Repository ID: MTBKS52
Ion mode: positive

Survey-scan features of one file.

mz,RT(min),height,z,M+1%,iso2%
296.927,0.72,7.6e1,-,-,-
111.011,0.73,3.2e2,-,-,-
202.965,0.73,1.4e2,-,-,-
128.021,0.73,1.4e2,-,-,-
527.843,0.73,9.7e1,-,-,-
444.809,0.73,8.9e1,-,-,-
320.850,0.77,5.5e2,-,-,-
526.717,0.77,4.4e2,-,-,-
274.862,0.78,4.9e2,-,-,-
442.767,0.78,3.1e2,-,-,-
528.716,0.78,2.0e2,-,-,-
190.908,0.78,1.8e2,-,-,-
510.746,0.78,1.3e2,-,-,-
444.764,0.78,1.3e2,-,-,-
610.666,0.78,1.2e2,-,-,-
380.744,0.79,3.6e2,-,-,-
616.626,0.79,2.8e2,-,-,-
716.554,0.79,2.2e2,-,-,-
700.578,0.79,2.1e2,-,-,-
124.926,0.79,2.0e2,-,-,-
634.597,0.79,1.6e2,-,-,-
702.578,0.79,1.5e2,-,-,-
358.814,0.79,1.3e2,-,-,-
852.505,0.79,1.1e2,-,-,-
294.833,0.79,1.0e2,-,-,-
290.832,0.79,2.6e3,-,-,-
206.875,0.79,1.6e3,-,-,-
122.925,0.79,1.1e3,-,-,-
292.833,0.79,9.1e2,-,-,-
542.688,0.79,5.2e2,-,-,-
458.738,0.79,4.7e2,-,-,-
544.688,0.79,3.0e2,-,-,-
460.738,0.79,2.3e2,-,-,-
618.628,0.79,1.5e2,-,-,-
808.489,0.79,1.0e2,-,-,-
208.966,0.81,1.0e3,-,-,-
112.899,0.81,4.7e2,-,-,-
175.116,0.82,2.1e2,-,-,-
204.864,0.82,1.9e2,-,-,-
171.014,0.83,3.4e2,-,-,-
476.703,0.83,1.3e2,-,-,-
105.114,0.83,9.7e1,-,-,-
310.812,0.84,1.2e2,-,-,-
348.758,0.84,1.0e2,-,-,-
148.058,0.85,5.6e2,1,12,-
130.048,0.85,4.5e2,-,-,-
258.099,0.85,1.6e2,-,-,-
102.059,0.85,1.3e2,-,-,-
215.012,0.86,2.7e2,-,-,-
104.073,0.86,1.7e2,-,-,-
147.076,0.87,3.3e2,-,-,-
219.019,0.87,2.7e2,-,-,-
203.048,0.87,1.3e2,-,-,-
564.171,0.88,9.9e1,-,-,-
563.188,0.88,9.5e1,-,-,-
455.083,0.89,1.5e3,1,19,-
439.115,0.89,1.5e2,-,-,-
293.049,0.90,6.1e2,-,-,-
138.054,0.90,3.8e2,-,-,-
116.069,0.91,5.0e2,1,9,-
490.145,0.92,3.1e2,-,-,-
489.159,0.92,2.1e2,-,-,-
343.104,0.92,1.8e2,-,-,-
707.157,0.92,1.4e2,-,-,-
783.145,0.92,1.1e2,-,-,-
348.048,0.93,8.5e2,-,-,-
543.090,0.93,7.1e2,1,26,14
263.003,0.93,5.9e2,1,10,15
723.133,0.93,4.0e2,1,34,-
335.049,0.93,3.6e2,-,-,-
127.041,0.93,1.9e2,-,-,-
503.173,0.93,1.7e2,-,-,-
161.090,0.93,1.5e2,-,-,-
145.049,0.93,1.2e2,-,-,-
123.057,0.93,1.2e2,-,-,-
476.130,0.93,9.9e1,-,-,-
381.039,0.94,3.4e3,-,-,-
382.054,0.94,1.0e3,-,-,-
383.054,0.94,8.2e2,1,20,-
365.082,0.94,8.0e2,-,-,-
643.116,0.94,1.3e2,-,-,-
279.032,0.94,9.6e1,-,-,-
460.170,0.95,2.5e2,-,-,-
484.078,0.95,1.2e2,-,-,-
277.021,0.96,2.3e2,-,-,-
516.970,0.96,1.5e2,-,-,-
118.087,0.97,3.6e2,-,-,-
242.979,0.98,7.9e2,1,12,12
280.937,0.98,1.9e2,-,-,-
227.010,0.98,1.3e2,-,-,-
623.009,0.99,1.3e2,-,-,-
118.088,1.32,2.6e2,-,-,-
348.047,1.33,7.6e2,-,-,-
484.081,1.33,1.4e2,-,-,-
277.019,1.33,1.3e2,-,-,-
364.044,1.33,9.9e1,-,-,-
185.007,1.34,1.1e2,-,-,-
133.033,1.42,9.3e1,-,-,-
150.058,1.43,1.5e2,-,-,-
242.982,1.48,2.7e2,-,-,-
